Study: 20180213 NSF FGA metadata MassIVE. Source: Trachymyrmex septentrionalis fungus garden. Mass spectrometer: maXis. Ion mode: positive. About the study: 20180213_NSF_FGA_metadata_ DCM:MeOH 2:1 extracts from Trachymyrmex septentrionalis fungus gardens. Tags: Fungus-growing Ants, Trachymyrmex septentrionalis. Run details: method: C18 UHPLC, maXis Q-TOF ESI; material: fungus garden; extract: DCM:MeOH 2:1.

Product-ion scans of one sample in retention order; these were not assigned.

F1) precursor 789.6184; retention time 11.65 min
101.0691 4
125.0801 6
184.0710 6
185.0726 5
217.0311 5
271.1478 5
295.0368 5
306.0917 5
325.3237 5
656.9842 6
709.4126 8
710.3886 10
721.6455 5
789.6174 100

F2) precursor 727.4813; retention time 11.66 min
155.0963 11
185.0760 6
290.9781 7
329.1638 6
420.9474 6
571.3774 7
605.5929 7
685.4386 19
695.5283 11
724.8674 8
725.1591 6
725.4722 25
725.8425 6
727.4844 100

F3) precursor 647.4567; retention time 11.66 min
129.9838 18
216.9221 19
217.8895 13
223.1026 14
255.9959 12
347.1753 27
403.2431 16
441.2449 18
580.0085 13
587.5255 20
588.5198 16
588.5596 11
591.3209 16
647.4644 100

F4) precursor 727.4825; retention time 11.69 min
146.1057 9
172.9799 7
189.0086 8
226.9575 8
336.9897 6
397.3931 7
453.2751 5
557.3431 6
588.5536 6
657.3410 6
685.4366 10
704.4667 8
725.4775 18
727.4838 100

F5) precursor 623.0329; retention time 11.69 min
116.0745 12
144.9839 8
175.0273 11
269.9421 9
415.9749 9
455.9859 11
475.9896 12
477.9922 18
497.0001 8
540.0090 53
541.0150 12
591.3864 8
620.3730 13
623.0317 100

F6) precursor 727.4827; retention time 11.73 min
151.0557 2
219.1750 3
323.1643 3
456.9890 3
641.2727 3
685.4359 5
686.4339 3
720.4927 3
725.1750 2
725.3719 2
725.4646 9
725.6649 3
725.8188 4
727.4787 100

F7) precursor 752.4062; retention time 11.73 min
203.0114 13
579.3391 16
580.3561 18
619.5220 32
705.5059 15
706.4947 24
709.3882 100
710.3885 45
711.3821 62
712.3774 27
713.4699 81
714.4730 77
715.4764 13
749.2608 21

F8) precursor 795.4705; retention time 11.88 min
146.9790 20
333.1369 10
545.2511 11
588.3529 14
593.0804 10
617.4015 9
617.5204 10
659.2345 10
679.9859 13
696.5187 11
705.3543 16
727.4834 100
728.4770 33
793.5017 17

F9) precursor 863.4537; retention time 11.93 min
172.9883 7
603.0690 5
711.4730 9
727.4860 100
728.4050 9
728.4882 50
729.4887 8
735.0958 9
741.3588 7
754.1692 6
818.9600 5
819.6210 6
820.9996 6
860.6612 19

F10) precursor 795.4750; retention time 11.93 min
164.1395 7
251.0433 8
306.0903 10
561.0433 9
579.0242 9
639.0175 7
711.4582 7
727.4788 100
728.4899 30
729.4776 18
792.0535 7
793.4937 14
793.5329 7
793.5814 7

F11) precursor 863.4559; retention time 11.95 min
158.0212 8
158.9614 8
185.9876 7
201.1137 7
265.9563 7
426.1023 7
437.2151 7
724.9777 8
726.1395 7
727.4813 100
728.4843 38
729.4944 10
793.4893 8
848.2871 7

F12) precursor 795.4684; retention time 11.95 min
158.9683 13
197.0270 9
233.8919 9
514.9741 13
545.2360 10
561.3945 10
574.0621 9
619.4186 9
727.4839 100
728.4930 60
729.4762 23
792.6158 9
793.4772 20
793.8713 13

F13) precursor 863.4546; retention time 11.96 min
155.1039 5
377.2991 9
648.4034 5
727.3776 6
727.4800 100
727.5815 7
727.9733 6
728.4926 47
729.4679 14
729.5336 9
730.6841 7
815.4098 6
860.9272 6
861.6393 7

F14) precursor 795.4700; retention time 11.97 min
226.9616 14
304.9852 11
355.0778 10
387.2005 10
625.3133 9
655.2874 14
727.4781 100
728.3693 10
728.4034 10
728.4825 52
729.4944 25
730.5084 11
793.0291 11
793.5013 17

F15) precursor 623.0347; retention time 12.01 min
291.9409 23
307.1030 24
332.9362 21
354.9305 24
372.0299 19
411.9199 18
475.9851 32
477.9977 77
539.9327 21
540.0091 94
558.0019 34
602.0112 18
620.3691 18
623.0327 100

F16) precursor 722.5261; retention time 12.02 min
158.9689 27
180.9659 33
315.1198 21
327.1035 34
333.1922 22
454.2197 41
579.3740 46
655.0228 24
691.6861 21
705.2979 23
705.4979 100
706.5000 79
719.4558 21
719.5464 36

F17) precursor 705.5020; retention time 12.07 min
191.0292 12
215.0233 10
256.2543 19
271.1152 17
327.0806 29
328.0811 21
330.9338 10
453.2202 100
454.1732 14
579.2817 23
579.3629 56
580.3572 21
581.3908 12
705.5105 80

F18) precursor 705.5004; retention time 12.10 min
211.1170 14
261.1905 14
327.0823 17
328.0797 16
390.8996 13
453.2179 100
454.2442 15
507.0168 12
577.2156 13
579.3205 27
579.3636 68
580.3575 66
581.3611 20
705.4980 96

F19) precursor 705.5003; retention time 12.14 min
95.0884 8
261.1335 8
327.0804 19
328.0830 9
328.1128 8
385.2894 10
453.2176 67
454.2234 16
518.4861 8
579.3568 100
580.0383 8
580.3070 9
580.3649 17
705.4990 62

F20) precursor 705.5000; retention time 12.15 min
109.0989 12
140.0590 16
251.0516 20
327.0764 83
328.0849 16
355.1044 12
423.2325 12
453.2173 83
579.3566 100
579.4477 14
580.3506 35
581.3678 21
611.5050 11
705.4987 85

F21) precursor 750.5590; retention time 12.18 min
158.9644 13
173.0894 13
228.9251 12
265.2574 15
278.2398 13
327.0694 27
453.2103 14
454.2220 26
575.4926 20
579.2928 13
579.3718 47
705.4979 100
706.5089 22
710.3604 14

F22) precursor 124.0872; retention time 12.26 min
108.0714 12
122.0945 4
124.0880 100

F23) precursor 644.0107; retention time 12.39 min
102.9624 12
177.1188 8
214.9186 11
217.8674 9
265.2552 12
294.8402 14
297.0112 9
312.8513 10
355.2168 9
416.7795 8
490.6743 14
520.5641 8
544.2296 11
644.0135 100

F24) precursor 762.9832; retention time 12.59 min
539.9780 14
540.0128 17
579.1137 15
602.0172 31
675.9657 43
677.9741 89
678.9614 22
693.9701 14
695.9696 100
721.9532 67
722.9818 23
739.9609 57
740.0286 18
740.9778 20

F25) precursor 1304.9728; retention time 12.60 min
248.8999 8
276.9107 7
622.0283 11
683.9538 14
685.9570 7
685.9875 7
701.9634 100
702.9653 10
703.9584 59
704.9585 10
705.9831 6
711.9544 27
713.9689 17
1304.9729 28

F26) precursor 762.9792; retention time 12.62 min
214.9179 17
540.0013 56
602.0162 56
603.0464 17
675.9641 13
677.9666 100
678.9730 15
693.9582 17
695.9703 46
721.9573 61
722.9615 17
723.9707 11
739.9600 17
740.9362 12

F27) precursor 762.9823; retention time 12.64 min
540.0084 30
602.0268 77
602.1251 14
622.0383 14
675.9595 22
677.9649 100
678.9641 23
679.9665 30
695.9688 81
721.9605 98
722.9719 23
737.9702 15
739.9570 33
740.9634 15

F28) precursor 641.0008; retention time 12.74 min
371.7513 30
433.0942 21
460.9694 28
463.6695 26
473.3639 22
474.8960 29
490.6717 26
496.6544 25
498.6597 20
522.6791 51
557.9232 23
581.9923 24
602.0219 100
603.0228 26

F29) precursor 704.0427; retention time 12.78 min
302.8074 12
381.7787 11
402.9416 10
435.7177 14
491.6623 8
494.8264 13
530.7178 9
591.2387 15
622.0463 13
624.0305 9
630.6036 10
644.0106 100
645.0281 33
697.9340 8

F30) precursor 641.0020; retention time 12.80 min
158.9658 19
309.9932 21
347.7518 13
375.9714 14
424.7439 15
446.7473 20
455.9814 26
523.6903 15
548.1918 22
557.7338 15
561.1368 20
602.0204 100
603.0237 36
622.0292 46

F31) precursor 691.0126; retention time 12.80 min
302.8163 16
359.8183 14
391.9737 18
477.9874 29
509.2955 15
519.9983 74
540.0031 87
541.0253 24
582.0164 44
583.0273 22
602.0224 100
603.0125 24
649.9885 46
675.9309 14

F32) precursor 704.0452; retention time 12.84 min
304.8548 10
323.9067 14
391.9868 13
423.9346 9
428.8814 9
512.8555 11
533.7889 9
538.7074 10
601.7686 9
602.0412 17
644.0086 100
645.9965 14
680.0004 9
686.0056 10

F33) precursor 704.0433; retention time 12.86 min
381.8267 13
388.8604 11
404.9079 11
417.0191 12
418.7936 11
557.0342 13
603.0136 14
622.0283 26
626.6559 16
635.3878 11
644.0060 100
645.0308 11
646.0196 16
677.9983 11

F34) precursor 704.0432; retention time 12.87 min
272.0126 16
322.9404 11
424.9501 13
456.7230 12
520.0098 12
539.9788 11
579.9639 12
602.0215 43
622.0228 19
644.0136 100
645.0242 15
653.9460 12
665.9861 14
685.9955 12

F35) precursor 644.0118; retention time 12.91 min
105.0342 16
244.9186 16
250.9438 14
266.9228 15
310.9897 12
456.0054 21
466.7634 14
470.6982 16
477.9760 13
518.0084 18
569.9742 17
602.0183 51
639.9646 14
644.0155 100

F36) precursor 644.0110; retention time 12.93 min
350.9369 9
432.8054 7
452.0761 6
471.6735 10
501.9840 6
518.0093 6
519.9963 11
543.6245 5
582.0234 10
602.0165 16
603.0120 6
619.9653 8
622.0365 8
644.0142 100

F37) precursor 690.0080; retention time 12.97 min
455.9826 14
477.9932 36
519.9941 21
520.0646 11
540.0096 100
582.0247 26
602.0320 91
603.0342 15
604.0300 15
637.9966 14
648.9781 17
649.4814 14
649.9749 13
675.9524 46

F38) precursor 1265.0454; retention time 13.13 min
513.1945 8
534.6729 8
560.7042 8
563.0322 9
622.0512 18
643.9241 7
644.0095 100
645.0143 35
648.2037 11
721.9630 8
885.3284 9
929.3218 9
1062.1490 7
1133.1309 10

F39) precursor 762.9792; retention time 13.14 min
274.2135 10
602.0337 16
676.0056 9
677.9598 100
678.9700 23
679.9769 10
695.9772 21
696.9637 13
701.9320 9
705.9907 17
719.9545 10
721.9565 43
722.9641 12
739.9647 13

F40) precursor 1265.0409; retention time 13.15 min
327.8923 8
332.8209 10
367.1129 10
444.8740 10
556.7097 13
605.7955 7
622.0107 10
622.9908 11
627.0314 7
644.0062 100
644.0779 11
820.2391 12
856.6249 7
918.4208 9

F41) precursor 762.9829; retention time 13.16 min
315.8834 15
431.7725 13
447.8856 11
501.9924 14
602.0242 33
675.9470 14
677.9651 100
678.9614 12
693.9703 17
695.9728 65
720.9646 14
721.9462 81
722.9788 31
739.9677 21

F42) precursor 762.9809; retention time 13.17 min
540.0102 27
563.0154 17
602.0191 98
603.0366 20
622.0239 21
677.9618 100
678.9601 20
695.9680 94
696.9634 18
719.9469 20
721.9455 48
722.9490 17
723.9517 19
739.9544 43

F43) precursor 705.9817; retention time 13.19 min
222.8657 7
250.9703 9
455.9835 14
496.7276 9
505.6810 9
515.6216 7
581.9995 10
583.0104 10
602.0136 12
622.0347 14
644.0081 100
645.0077 24
646.0297 9
685.9747 11

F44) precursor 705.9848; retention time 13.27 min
473.8061 11
515.9335 16
564.9286 10
569.7708 8
582.0162 30
602.0292 71
617.9675 9
622.0334 27
644.0082 100
645.0107 43
646.0193 14
660.9811 8
665.4023 9
705.9786 52

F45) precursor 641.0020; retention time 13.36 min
262.9733 11
336.9592 10
393.9662 10
429.1572 10
437.9844 12
456.0037 17
540.0053 15
563.0123 15
602.0198 100
603.0315 9
604.0336 9
617.9686 13
636.9835 14
640.9980 28

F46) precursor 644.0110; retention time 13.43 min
166.9239 11
275.0418 10
351.9641 11
453.9366 10
460.7606 17
482.8980 17
538.0149 11
582.0135 22
601.8159 10
602.0245 78
603.0405 13
619.9606 15
638.0243 11
644.0179 100

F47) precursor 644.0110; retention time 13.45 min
120.9762 18
270.8553 11
331.9551 17
370.8462 8
374.0034 8
456.0034 9
460.9923 15
522.9940 8
582.0170 18
599.9861 14
602.0206 79
602.0858 14
603.0253 15
644.0056 100

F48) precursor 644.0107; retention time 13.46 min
270.9761 7
290.9922 11
307.0179 7
385.1228 7
393.9769 13
445.0295 7
457.9971 5
540.0146 12
582.0219 15
602.0261 29
602.1501 8
603.0289 6
639.9858 5
644.0168 100

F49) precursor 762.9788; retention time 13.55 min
123.9969 16
540.0048 36
601.8896 19
602.0255 42
603.0297 16
675.9602 20
677.9661 91
678.9556 23
695.9603 89
698.0123 24
705.9868 18
719.9545 18
721.9619 100
739.9649 29

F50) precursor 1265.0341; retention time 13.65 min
481.9946 8
484.0417 11
569.8307 9
573.6013 13
580.7161 8
623.0296 8
643.5936 9
644.0120 100
645.0166 16
645.0674 7
845.8315 10
892.3339 6
909.7464 10
925.5885 8

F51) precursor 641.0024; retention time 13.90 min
191.0299 20
228.9080 16
248.9769 17
309.9712 19
310.7609 18
394.8858 14
557.9901 16
582.0214 13
598.0333 14
601.9354 14
602.0153 100
602.0796 12
603.0142 23
641.0009 41

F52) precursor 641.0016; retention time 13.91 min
318.9965 14
428.7934 16
433.7228 13
439.9140 19
458.4695 14
466.3294 11
479.9432 28
499.9910 15
539.9556 11
581.1592 12
601.9290 14
602.0212 100
603.0266 31
604.0417 12

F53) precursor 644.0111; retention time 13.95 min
115.0396 16
216.9768 14
250.9357 19
343.9124 17
477.9850 13
537.9621 12
538.0071 14
543.0863 11
580.9576 15
582.0203 11
601.9636 12
602.0334 100
605.0319 12
639.9672 14

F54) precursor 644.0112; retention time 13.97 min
145.0167 13
274.9325 11
344.8866 11
372.1442 13
428.8382 13
455.9781 17
493.7827 14
517.9971 38
539.9962 23
601.9421 16
602.0206 90
641.0164 14
642.0337 19
644.0130 100

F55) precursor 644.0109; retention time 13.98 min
230.7639 9
291.8893 9
351.9593 10
375.7588 9
378.9666 10
428.7473 11
451.0768 9
455.9856 11
477.7166 10
504.7076 12
520.9999 9
562.0106 10
602.0239 40
644.0090 100
